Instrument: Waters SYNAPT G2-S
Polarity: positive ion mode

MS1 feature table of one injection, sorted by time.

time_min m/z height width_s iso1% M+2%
12.17 496.3380 2.3e3 30 - -
12.17 213.9694 2.0e3 30 - -
12.17 124.9645 1.7e3 39 - -
12.17 562.3414 1.6e3 30 - -
12.17 214.9672 1.6e3 25 - -
12.17 239.1793 1.4e3 37 - -
12.25 221.0804 6.5e3 30 - -
12.25 267.2099 5.2e3 26 - -
12.25 302.9161 3.5e3 17 - -
12.25 343.3099 1.2e3 26 - -
12.31 415.3184 7.4e3 51 - -
12.40 240.0975 6.9e3 21 - -
12.40 383.3290 4.4e3 35 - -
12.40 610.3083 3.8e3 25 - -
12.40 365.3192 2.8e3 25 - -
12.52 287.1988 2.9e3 42 - -
12.61 549.2969 7.8e3 39 - -
12.67 195.0287 7.3e3 17 - -
12.67 358.1710 5.3e3 60 - -
12.67 524.3678 5.1e3 60 - -
12.67 153.0034 4.2e3 55 - -
12.67 340.1605 2.9e3 55 - -
12.67 371.1839 2.6e3 51 - -
12.67 167.0188 2.6e3 42 - -
12.67 197.0447 2.2e3 55 - -
12.75 166.0628 4.3e3 30 - -
12.75 523.3051 2.0e3 30 - -
12.90 258.1093 8.1e3 34 - -
12.96 436.2802 5.9e3 21 - -
12.96 808.5068 3.7e3 35 - -
13.10 155.0102 4.4e3 67 - -
13.10 701.5536 2.6e3 39 - -
13.17 508.3007 7.9e3 103 39 -
13.17 504.2682 5.6e3 17 - -
13.17 129.0684 4.8e3 30 - -
13.17 227.1789 3.5e3 30 - -
13.17 580.4298 3.4e3 30 - -
13.25 567.3226 7.1e3 18 - -
13.25 135.1169 5.2e3 60 - -
13.25 816.5721 4.0e3 30 - -
